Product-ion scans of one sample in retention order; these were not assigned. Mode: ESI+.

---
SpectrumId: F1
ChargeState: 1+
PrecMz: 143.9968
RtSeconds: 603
productMz: [60.958, 78.997, 79.018, 84.960, 88.023, 97.008, 102.970, 120.023, 121.966, 122.019]
rel_int: [7, 4, 21, 75, 11, 19, 12, 40, 14, 100]

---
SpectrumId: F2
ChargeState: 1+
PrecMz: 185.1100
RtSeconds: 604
productMz: [79.021, 84.960, 93.036, 95.016, 102.970, 120.980, 143.996, 145.988, 162.007, 163.115]
rel_int: [5, 100, 4, 4, 16, 4, 6, 4, 13, 18]

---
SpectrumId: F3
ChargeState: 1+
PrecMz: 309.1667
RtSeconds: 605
productMz: [63.906, 72.031, 78.906, 102.986, 214.214, 245.070, 263.080, 309.166]
rel_int: [5, 6, 6, 7, 7, 33, 9, 100]

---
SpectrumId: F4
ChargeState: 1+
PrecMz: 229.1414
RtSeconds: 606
productMz: [109.102, 136.883, 229.141]
rel_int: [6, 5, 100]

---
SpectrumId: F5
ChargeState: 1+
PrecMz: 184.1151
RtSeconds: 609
productMz: [60.958, 61.011, 77.006, 79.021, 81.070, 84.960, 93.037, 95.016, 118.968, 161.099]
rel_int: [8, 22, 19, 41, 48, 32, 32, 100, 8, 78]

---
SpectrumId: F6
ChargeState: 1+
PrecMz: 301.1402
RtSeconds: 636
productMz: [60.917, 90.918, 138.093, 236.879, 244.980, 246.197, 254.888, 268.888, 301.140]
rel_int: [5, 6, 6, 11, 7, 6, 10, 6, 100]

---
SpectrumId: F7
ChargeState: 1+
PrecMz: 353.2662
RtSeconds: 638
productMz: [57.071, 71.086, 93.037, 95.016, 103.076, 117.073, 131.089, 197.849, 331.303, 353.266]
rel_int: [9, 9, 11, 10, 9, 6, 9, 6, 7, 100]

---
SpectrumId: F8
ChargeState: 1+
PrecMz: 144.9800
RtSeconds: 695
productMz: [62.929, 103.955, 120.965, 121.966, 144.982]
rel_int: [21, 12, 3, 100, 5]

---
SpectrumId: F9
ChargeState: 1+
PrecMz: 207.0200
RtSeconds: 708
productMz: [115.964, 116.971, 133.974, 165.991, 184.001]
rel_int: [100, 5, 30, 5, 11]

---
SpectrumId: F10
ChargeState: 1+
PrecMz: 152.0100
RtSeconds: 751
productMz: [78.999, 88.004, 89.002, 97.009, 100.014, 110.072, 111.021, 115.964, 133.975, 138.980]
rel_int: [5, 100, 19, 54, 16, 8, 15, 19, 7, 6]

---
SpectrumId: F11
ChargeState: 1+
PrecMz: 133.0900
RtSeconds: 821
productMz: [64.928, 89.002, 89.060, 98.007, 110.059, 123.964]
rel_int: [17, 61, 100, 24, 12, 15]

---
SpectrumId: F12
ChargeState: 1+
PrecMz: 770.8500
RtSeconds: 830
productMz: [90.977, 158.964, 226.951, 294.939, 362.926, 430.912]
rel_int: [45, 58, 100, 4, 16, 4]

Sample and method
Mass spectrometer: Q Exactive
Method: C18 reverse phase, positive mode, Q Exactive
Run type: blank
Data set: ONR Primary - Stool
